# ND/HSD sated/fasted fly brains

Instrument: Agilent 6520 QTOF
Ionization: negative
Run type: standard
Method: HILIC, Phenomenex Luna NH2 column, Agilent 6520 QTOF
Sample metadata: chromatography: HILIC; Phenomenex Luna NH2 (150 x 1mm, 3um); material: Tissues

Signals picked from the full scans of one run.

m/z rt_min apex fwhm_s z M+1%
249.027 0.99 1.8e3 14 - -
336.326 1.70 2.9e4 10 1 27
426.358 1.70 1.6e4 10 1 27
396.347 1.70 4.2e3 10 1 27
356.332 1.70 1.9e3 10 1 24
366.337 1.72 6.4e3 9 1 23
157.123 1.72 5.1e3 13 1 11
402.314 1.72 4.5e3 10 1 30
59.015 1.74 6.4e3 11 - -
242.176 1.74 5.2e3 12 1 15
248.972 1.75 5.0e3 79 - -
208.070 1.77 2.0e3 94 - -
242.177 1.84 2.1e3 10 - -
364.888 1.85 1.8e3 21 - -
247.041 1.87 6.4e3 13 - -
249.033 1.87 2.9e3 13 1 18
325.018 1.89 2.4e3 14 - -
599.528 1.89 2.1e3 31 - -
292.891 1.90 3.5e3 22 - -
233.924 1.92 2.4e3 14 - -
366.337 2.15 7.1e3 31 - -
308.295 2.24 3.3e3 21 - -
356.333 2.25 3.5e3 23 1 34
336.327 2.30 5.6e4 23 1 26
152.930 2.34 3.2e3 27 - -
150.934 2.35 4.5e3 33 - -
205.159 2.40 2.4e3 27 - -
367.341 2.42 2.3e3 31 - -
136.936 2.44 1.2e4 13 - -
173.957 2.44 5.8e3 14 - -
155.947 2.44 4.2e3 13 - -
123.011 2.44 3.0e3 17 - -
270.880 2.44 2.3e3 16 - -
143.107 2.44 2.0e3 48 - -
172.957 2.45 5.9e4 13 - -
154.947 2.45 4.4e4 14 - -
174.955 2.45 4.7e3 12 - -
156.945 2.45 3.9e3 13 - -
168.962 2.45 3.7e3 13 - -
1040.038 2.47 1.9e4 19 1 28
186.973 2.49 9.2e3 13 1 12
310.901 2.49 3.5e3 11 - -
336.897 2.49 2.0e3 13 - -
691.976 2.49 1.9e3 19 1 21
119.036 2.50 2.7e4 21 - -
1001.918 2.50 1.7e4 20 1 20
957.969 2.50 1.3e4 17 1 21
292.890 2.50 7.9e3 11 1 25
806.988 2.50 5.7e3 35 1 17
370.867 2.50 3.0e3 11 - -
727.994 2.50 2.6e3 17 1 18
352.857 2.52 2.6e3 13 1 32
120.039 2.57 2.0e3 25 - -
121.035 2.57 1.8e3 30 - -
966.997 2.59 5.6e4 13 1 19
966.000 2.59 4.3e4 17 - -
955.971 2.59 3.8e4 16 1 20
996.010 2.59 2.5e4 17 1 22
999.920 2.59 1.8e4 19 1 20
982.992 2.59 1.7e4 17 1 21
1033.988 2.59 7.9e3 19 1 22
1015.984 2.59 5.6e3 17 - -
235.181 2.59 5.4e3 7 - -
705.991 2.59 5.2e3 36 - -
283.084 2.60 3.6e3 11 - -
258.920 2.60 1.8e3 17 - -
393.097 2.62 2.4e3 9 1 32
233.154 2.64 9.7e3 5 1 23
357.119 2.64 3.7e3 8 1 27
287.054 2.89 2.9e3 23 - -
256.091 2.97 3.2e3 22 - -
376.133 2.97 2.6e3 20 - -
412.110 2.97 2.0e3 23 - -
375.130 3.00 1.1e4 22 1 23
255.088 3.02 1.7e4 22 - -
411.107 3.02 9.1e3 24 - -
413.105 3.02 3.5e3 20 - -
208.935 3.07 2.1e3 13 - -
286.911 3.10 2.0e3 52 - -
285.100 3.45 2.4e3 69 - -
421.226 3.84 4.4e3 12 1 25
134.047 4.05 4.9e3 29 - -
293.179 4.05 3.6e3 14 - -
426.129 4.12 3.4e3 53 - -
428.130 4.12 2.6e3 59 - -
245.043 4.19 7.4e4 78 - -
427.126 4.20 1.3e4 54 - -
247.041 4.29 2.7e4 77 - -
209.066 4.29 1.4e4 77 - -
89.025 4.30 3.9e3 64 - -
265.148 4.32 6.0e3 14 1 17
313.040 4.34 2.6e3 70 - -
119.035 4.35 2.6e4 90 - -
325.184 4.35 4.3e3 16 1 26
242.075 4.39 4.1e3 24 - -
248.044 4.40 2.7e3 72 - -
241.073 4.45 2.7e4 22 - -
248.972 4.45 6.0e3 83 - -
59.015 4.45 5.7e3 77 - -
272.063 4.45 2.3e3 64 - -
246.047 4.47 6.7e3 77 - -
101.025 4.47 4.5e3 61 - -
311.169 4.54 3.7e3 20 - -
176.045 4.57 2.2e3 212 - -
297.153 4.67 2.3e3 17 - -
311.295 4.80 2.2e3 14 - -
283.264 5.04 9.5e4 20 1 20
379.252 5.05 3.2e3 20 1 22
285.100 5.09 2.5e3 151 - -
210.923 5.10 2.5e3 120 - -
281.248 5.19 2.0e3 23 1 21
251.095 5.20 5.2e3 17 1 16
269.248 5.22 3.3e3 23 1 22
193.053 5.22 1.8e3 158 - -
292.890 5.40 2.0e3 46 - -
255.233 5.42 5.5e4 24 1 18
351.220 5.42 1.8e3 25 1 37
286.911 5.52 3.9e3 101 - -
288.909 5.52 2.3e3 87 - -
232.924 5.54 8.0e3 106 - -
210.926 5.57 2.3e3 18 - -
208.934 5.74 4.0e3 104 - -
241.217 5.79 2.8e3 29 1 17
292.890 5.84 2.0e3 49 - -
313.217 5.89 3.7e3 37 1 30
227.201 5.90 5.6e3 36 1 22
248.972 5.90 5.0e3 39 - -
249.026 5.90 1.8e3 25 - -
303.233 6.10 2.5e3 33 1 23
208.937 6.47 2.9e3 8 - -
283.269 6.47 1.8e3 6 - -
248.975 6.49 3.2e3 12 - -
247.047 6.49 3.2e3 10 - -
245.048 6.49 3.0e3 6 - -
173.962 6.49 1.8e3 12 - -
299.207 6.50 5.0e3 6 - -
288.914 6.54 1.8e3 7 - -
157.126 6.57 2.0e3 17 - -
299.201 6.62 5.4e3 22 1 32
210.925 6.64 1.9e3 5 - -
245.043 6.79 3.1e3 61 - -
210.925 6.87 2.9e3 82 - -
199.170 7.02 2.7e3 42 - -
119.036 7.04 1.3e4 122 - -
966.997 7.04 1.2e4 158 1 22
966.000 7.04 1.2e4 162 - -
996.011 7.04 6.6e3 168 - -
982.995 7.04 6.0e3 193 - -
957.969 7.04 4.3e3 167 - -
1041.041 7.04 3.0e3 197 - -
956.974 7.04 2.4e3 183 - -
1000.924 7.04 2.4e3 51 - -
880.022 7.04 2.1e3 297 1 29
233.923 7.07 2.0e3 108 - -
208.934 7.09 4.3e3 150 - -
135.031 7.10 2.3e3 26 - -
955.971 7.12 1.2e4 172 - -
1040.038 7.12 9.9e3 199 - -
248.972 7.12 5.6e3 60 - -
705.991 7.12 3.4e3 209 - -
175.043 7.15 1.9e4 234 - -
207.069 7.15 1.2e4 203 1 15
247.042 7.15 3.6e3 150 - -
193.054 7.15 2.0e3 152 - -
255.233 7.17 3.6e3 259 - -
285.100 7.24 2.4e3 220 - -
245.042 7.85 2.5e3 61 - -
171.138 8.02 3.3e3 25 1 13
1002.921 8.04 2.1e3 142 - -
157.123 8.45 7.8e3 14 1 12
207.012 8.65 7.0e3 9 1 14
227.128 8.75 2.2e3 11 - -
143.107 8.82 4.0e3 14 - -
288.909 8.82 2.5e3 151 - -
133.991 8.90 3.4e3 8 - -
110.976 8.90 2.9e3 10 - -
210.925 8.92 2.5e3 10 - -
283.264 8.92 2.2e3 215 - -
210.922 8.97 2.8e3 18 - -
173.957 8.97 2.6e3 64 - -
245.044 8.97 2.1e3 36 - -
232.924 9.02 1.0e4 151 - -
286.911 9.02 5.1e3 152 - -
136.936 9.02 3.2e3 113 - -
292.891 9.02 3.0e3 65 - -
310.901 9.02 2.0e3 94 - -
233.923 9.02 1.9e3 28 - -
174.955 9.02 1.8e3 85 - -
176.045 9.03 2.4e3 202 - -
313.930 9.12 2.2e3 22 - -
61.989 9.17 2.5e3 15 - -
247.045 9.32 1.9e3 8 - -
225.112 9.38 2.1e3 11 - -
208.934 9.45 2.5e3 30 - -
232.924 9.65 7.8e3 149 - -
286.911 9.65 3.6e3 141 - -
288.908 9.67 1.8e3 133 - -
288.909 9.68 1.8e3 31 - -
247.041 9.72 2.7e3 143 - -
292.891 9.72 2.2e3 144 - -
